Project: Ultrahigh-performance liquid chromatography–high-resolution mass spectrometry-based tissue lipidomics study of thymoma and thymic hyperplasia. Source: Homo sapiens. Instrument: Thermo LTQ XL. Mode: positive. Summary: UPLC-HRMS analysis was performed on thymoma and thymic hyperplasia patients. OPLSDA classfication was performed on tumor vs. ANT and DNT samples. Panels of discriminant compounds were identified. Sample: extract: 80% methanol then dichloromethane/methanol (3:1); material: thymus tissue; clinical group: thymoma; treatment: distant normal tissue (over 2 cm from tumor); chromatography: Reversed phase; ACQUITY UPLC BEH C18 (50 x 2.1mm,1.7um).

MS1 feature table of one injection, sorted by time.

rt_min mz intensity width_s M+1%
16.99 874.562 1.9e4 4 201
16.99 874.530 1.8e4 5 108
16.99 618.188 1.7e4 6 -
16.99 874.499 1.5e4 4 134
16.99 965.916 1.5e4 6 -
16.99 850.751 1.4e4 7 -
16.99 218.824 1.3e4 4 -
16.99 901.003 1.2e4 4 -
16.99 221.915 1.1e4 4 -
16.99 241.481 1.1e4 8 -
16.99 883.770 1.0e4 6 -
16.99 212.446 8.8e3 11 -
16.99 198.701 8.2e3 7 -
17.01 901.758 4.3e4 9 84
17.01 853.724 3.4e4 11 58
17.01 273.493 3.4e4 7 -
17.01 198.691 2.5e4 9 -
17.01 218.950 2.3e4 7 -
17.01 874.576 2.3e4 8 115
17.01 875.625 2.2e4 4 -
17.01 198.688 2.2e4 11 -
17.01 827.709 2.1e4 10 46
17.01 794.749 2.0e4 7 -
17.01 901.698 2.0e4 5 -
17.01 875.931 2.0e4 4 -
17.01 918.808 1.3e4 7 -
17.01 196.722 1.2e4 7 -
17.01 958.878 1.1e4 9 -
17.01 839.750 9.4e3 6 -
17.01 315.404 9.2e3 6 -
17.01 100.537 8.1e3 6 -
17.01 601.479 7.3e3 8 -
17.01 320.974 6.8e3 6 -
17.01 952.806 6.6e3 12 -
17.01 198.673 6.4e3 7 -
17.02 196.803 4.9e4 4 -
17.02 921.726 2.1e4 11 80
17.02 869.699 1.8e4 9 -
17.02 938.813 1.1e4 12 92
17.02 601.454 1.0e4 9 -
17.02 928.871 9.6e3 10 -
17.02 984.892 6.9e3 6 -
17.04 283.741 3.6e4 9 -
17.04 956.861 2.2e4 9 -
17.04 198.696 1.1e4 10 -
17.04 818.724 1.1e4 6 -
17.04 385.349 1.0e4 13 -
17.04 171.185 9.0e3 23 -
17.04 318.300 8.4e3 10 -
17.04 768.705 8.2e3 10 -
17.05 895.712 3.3e4 10 62
17.05 856.774 8.9e3 5 70
17.07 900.890 1.9e4 4 -
17.07 839.774 1.6e4 9 -
17.07 875.875 1.6e4 5 -
17.07 302.305 7.5e3 17 -
17.07 832.740 7.1e3 7 -
17.07 601.487 6.5e3 9 -
17.07 931.770 5.5e3 7 -
17.08 102.091 7.6e4 22 -
17.08 954.845 6.4e4 8 57
17.08 102.981 2.4e4 6 -
17.08 888.769 2.0e4 7 52
17.08 429.304 7.7e3 5 -
17.08 780.744 5.1e3 4 -
17.08 871.756 5.0e3 7 -
17.10 196.804 2.2e4 16 -
17.10 863.817 1.4e4 6 -
17.10 215.699 4.8e3 6 -
17.10 114.091 4.6e3 9 -
17.11 980.859 1.9e4 7 62
17.11 909.725 7.9e3 7 65
17.11 139.122 6.3e3 8 -
17.11 522.595 6.2e3 6 -
17.11 222.203 4.4e3 6 -
17.11 112.075 4.0e3 9 -
17.11 531.350 3.8e3 7 -
17.11 268.076 3.2e3 7 -
17.11 389.396 2.9e3 8 -
17.13 101.872 3.6e4 7 -
17.13 893.754 2.4e4 7 74
17.13 867.738 2.4e4 7 69
17.13 841.724 1.3e4 8 70
17.13 883.712 8.4e3 8 86
17.13 792.705 8.2e3 10 -
17.13 889.762 7.8e3 7 -
17.13 101.648 7.6e3 5 -
17.13 136.061 7.0e3 10 -
17.13 857.698 4.2e3 5 -
17.13 858.787 3.5e3 5 -
17.14 942.845 4.1e4 8 68
17.14 890.786 9.4e3 6 -
17.14 250.971 5.5e3 5 -
17.14 888.736 4.9e3 4 -
17.14 832.775 3.4e3 6 -
17.14 312.016 2.7e3 8 -
17.16 436.340 3.1e4 9 -
17.16 794.740 8.7e3 7 -
17.16 121.124 6.9e3 15 -
17.16 158.964 5.9e3 7 -
17.16 360.361 5.4e3 12 -
17.16 151.061 5.3e3 9 -
17.16 119.089 5.1e3 7 -
17.16 166.086 4.2e3 8 -
17.16 416.372 2.7e3 5 -
17.17 324.216 4.4e4 10 16
17.17 829.724 1.2e4 5 55
17.17 940.829 9.4e3 13 -
17.17 187.126 5.4e3 9 -
17.17 946.878 3.0e3 5 -
17.17 432.236 3.0e3 6 -
17.17 955.825 2.9e3 5 -
17.19 379.000 5.9e3 12 -
17.19 544.455 5.0e3 8 -
17.19 133.104 4.2e3 8 -
17.21 294.981 4.1e3 8 -
17.22 930.886 6.9e3 4 -
17.24 908.770 3.2e4 10 -
17.24 923.742 2.6e4 9 -
17.24 876.651 2.1e4 9 -
17.24 876.559 1.6e4 4 116
17.24 902.942 1.5e4 7 -
17.24 877.900 1.5e4 10 -
17.24 100.761 1.2e4 6 -
17.24 877.048 1.2e4 4 114
17.25 103.540 5.2e4 10 -
17.25 880.809 5.1e4 5 34
17.25 877.863 3.2e4 9 35
17.25 897.728 3.2e4 10 72
17.25 850.747 3.0e4 8 71
17.25 850.819 2.9e4 7 61
17.25 103.205 2.4e4 7 -
17.25 958.876 2.0e4 9 -
17.25 198.697 1.8e4 6 -
17.25 850.710 1.1e4 4 -
17.25 222.419 1.0e4 6 -
17.25 954.825 9.2e3 8 -
17.25 219.328 8.5e3 7 -
17.25 241.484 8.2e3 7 -
17.25 961.897 7.7e3 9 -
17.25 384.934 5.0e3 6 -
17.27 877.840 7.4e4 6 41
17.27 903.849 6.5e4 6 57
17.27 956.861 4.5e4 11 -
17.27 219.203 3.4e4 7 27
17.27 283.741 3.3e4 8 -
17.27 225.707 2.4e4 8 44
17.27 198.693 2.2e4 7 -
17.27 219.454 1.9e4 7 -
17.27 877.691 1.8e4 6 -
17.27 225.957 1.5e4 7 -
17.27 603.498 1.4e4 7 -
17.27 965.925 1.3e4 6 -
17.27 618.193 1.3e4 7 -
17.27 877.980 1.3e4 4 -
17.27 946.838 1.1e4 7 -
17.27 212.699 9.2e3 7 -
17.27 920.823 9.1e3 14 -
17.27 524.444 6.5e3 4 -
17.27 1142.267 6.5e3 11 -
17.28 907.767 5.8e4 11 -
17.28 196.801 4.0e4 4 -
17.28 855.740 2.6e4 9 60
17.28 273.493 2.6e4 8 -
17.28 198.691 2.6e4 7 -
17.28 429.302 1.6e4 7 -
17.28 877.642 1.6e4 5 -
17.28 903.714 1.2e4 5 -
17.28 902.613 1.1e4 6 137
17.28 876.601 1.1e4 6 207
17.28 198.685 1.1e4 4 -
17.28 196.882 1.0e4 6 -
17.28 196.721 9.5e3 8 -
17.28 903.649 9.3e3 5 -
17.28 603.479 9.2e3 10 -
17.28 578.487 6.9e3 10 -
17.28 603.465 6.4e3 10 -
17.28 198.774 5.2e3 5 -
17.30 902.906 3.6e4 8 64
17.30 903.740 1.9e4 8 67
17.30 903.760 1.7e4 4 -
17.30 943.840 1.3e4 4 -
17.30 924.745 1.3e4 10 -
17.30 909.774 1.2e4 11 -
17.31 957.864 4.3e4 10 -
17.31 960.894 1.6e4 8 -
17.31 959.879 1.4e4 8 -
17.31 905.805 1.3e4 7 -
17.31 858.790 1.2e4 7 74
17.31 832.774 9.7e3 5 -
17.31 115.122 8.1e3 11 -
17.31 884.807 7.9e3 4 -
17.31 885.806 7.8e3 4 -
17.31 921.827 7.2e3 7 -
17.31 524.453 5.4e3 5 -
17.31 832.239 4.5e3 20 -
17.33 198.688 1.5e4 10 -
17.33 878.749 6.9e3 6 -
17.33 986.906 6.5e3 10 -
17.33 830.728 5.0e3 6 -
